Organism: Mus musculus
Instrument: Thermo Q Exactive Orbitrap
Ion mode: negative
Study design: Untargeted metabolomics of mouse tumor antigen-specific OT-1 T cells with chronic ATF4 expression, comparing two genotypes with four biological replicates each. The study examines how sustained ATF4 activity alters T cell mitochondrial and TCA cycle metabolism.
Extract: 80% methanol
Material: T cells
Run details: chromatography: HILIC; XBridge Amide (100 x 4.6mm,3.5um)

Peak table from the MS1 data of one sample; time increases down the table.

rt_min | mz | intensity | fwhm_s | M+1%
1.67 | 98.025 | 2.2e5 | 36 | -
1.67 | 101.024 | 2.0e5 | 37 | -
1.67 | 159.068 | 1.9e5 | 9 | -
1.67 | 93.009 | 1.8e5 | 15 | -
1.67 | 112.040 | 1.7e5 | 26 | -
1.67 | 157.052 | 1.7e5 | 9 | -
1.67 | 186.078 | 1.5e5 | 15 | -
1.67 | 82.030 | 1.5e5 | 15 | -
1.67 | 134.072 | 1.4e5 | 12 | -
1.67 | 96.009 | 1.4e5 | 25 | -
1.67 | 89.034 | 1.3e5 | 20 | -
1.67 | 171.067 | 1.3e5 | 10 | -
1.67 | 116.076 | 1.3e5 | 94 | -
1.67 | 110.025 | 1.3e5 | 41 | -
1.67 | 151.051 | 1.3e5 | 24 | -
1.67 | 130.104 | 1.3e5 | 21 | -
1.67 | 116.075 | 1.1e5 | 88 | -
1.67 | 141.030 | 1.1e5 | 20 | -
1.67 | 178.062 | 1.1e5 | 14 | -
1.67 | 107.025 | 1.1e5 | 15 | -
1.67 | 208.083 | 1.1e5 | 49 | -
1.67 | 113.024 | 1.1e5 | 66 | -
1.67 | 86.025 | 9.8e4 | 24 | -
1.67 | 185.093 | 9.7e4 | 49 | -
1.67 | 175.062 | 9.6e4 | 10 | -
1.67 | 173.082 | 9.5e4 | 32 | -
1.67 | 146.072 | 9.2e4 | 12 | -
1.67 | 140.047 | 9.0e4 | 9 | -
1.67 | 162.067 | 8.6e4 | 10 | -
1.67 | 181.062 | 8.6e4 | 34 | -
1.67 | 130.077 | 8.5e4 | 29 | -
1.67 | 171.077 | 8.3e4 | 31 | -
1.67 | 193.072 | 8.2e4 | 29 | -
1.67 | 150.056 | 8.2e4 | 65 | -
1.67 | 92.975 | 8.2e4 | 34 | -
1.67 | 89.019 | 8.1e4 | 13 | -
1.67 | 172.063 | 8.0e4 | 10 | -
1.67 | 146.036 | 7.8e4 | 10 | -
1.67 | 121.041 | 7.6e4 | 12 | -
1.67 | 161.083 | 7.4e4 | 14 | -
1.67 | 192.078 | 7.4e4 | 15 | -
1.67 | 154.062 | 7.3e4 | 27 | -
1.67 | 213.089 | 6.5e4 | 13 | -
1.67 | 225.089 | 6.4e4 | 15 | -
1.67 | 195.114 | 6.4e4 | 49 | -
1.67 | 212.104 | 6.3e4 | 60 | -
1.67 | 112.999 | 6.3e4 | 27 | -
1.67 | 87.045 | 6.1e4 | 44 | -
1.67 | 189.067 | 6.0e4 | 21 | -
1.67 | 184.062 | 5.9e4 | 21 | -
1.67 | 167.035 | 5.9e4 | 22 | -
1.67 | 123.009 | 5.8e4 | 15 | -
1.67 | 158.046 | 5.7e4 | 29 | -
1.67 | 135.068 | 5.4e4 | 14 | -
1.67 | 142.041 | 5.2e4 | 32 | -
1.67 | 295.807 | 4.2e4 | 12 | -
1.67 | 67.030 | 4.2e4 | 14 | -
1.67 | 149.036 | 4.1e4 | 10 | -
1.67 | 200.129 | 4.0e4 | 26 | -
1.67 | 173.072 | 3.3e4 | 37 | -
1.67 | 170.057 | 2.7e4 | 58 | -
1.67 | 129.016 | 2.6e4 | 17 | -
1.67 | 173.093 | 2.5e4 | 63 | -
1.70 | 68.014 | 3.9e5 | 24 | -
1.70 | 123.056 | 3.4e5 | 41 | -
1.70 | 107.036 | 3.0e5 | 9 | -
1.70 | 136.051 | 3.0e5 | 10 | -
1.70 | 134.036 | 2.5e5 | 12 | -
1.70 | 92.026 | 2.4e5 | 14 | -
1.70 | 122.036 | 2.3e5 | 10 | -
1.70 | 148.052 | 2.3e5 | 10 | -
1.70 | 114.020 | 2.2e5 | 21 | -
1.70 | 110.036 | 2.1e5 | 12 | -
1.70 | 138.067 | 1.9e5 | 12 | -
1.70 | 149.047 | 1.6e5 | 22 | -
1.70 | 121.052 | 1.6e5 | 9 | -
1.70 | 113.036 | 1.5e5 | 46 | -
1.70 | 88.937 | 1.4e5 | 10 | -
1.70 | 150.067 | 1.4e5 | 10 | -
1.70 | 99.020 | 1.4e5 | 34 | -
1.70 | 108.020 | 1.4e5 | 9 | -
1.70 | 118.041 | 1.3e5 | 17 | -
1.70 | 165.078 | 1.2e5 | 31 | -
1.70 | 87.020 | 1.2e5 | 41 | -
1.70 | 82.041 | 1.1e5 | 9 | -
1.70 | 115.051 | 1.1e5 | 24 | -
1.70 | 205.073 | 9.6e4 | 32 | -
1.70 | 123.020 | 9.3e4 | 21 | -
1.70 | 80.026 | 9.1e4 | 10 | -
1.70 | 66.010 | 8.9e4 | 14 | -
1.70 | 253.809 | 8.2e4 | 7 | -
1.70 | 152.046 | 7.9e4 | 19 | -
1.70 | 164.047 | 7.3e4 | 14 | -
1.70 | 150.031 | 7.2e4 | 26 | -
1.70 | 152.002 | 6.9e4 | 24 | -
1.70 | 112.015 | 6.6e4 | 22 | -
1.70 | 125.024 | 6.5e4 | 32 | -
1.70 | 99.009 | 6.5e4 | 31 | -
1.70 | 135.031 | 6.3e4 | 15 | -
1.70 | 189.078 | 5.7e4 | 15 | -
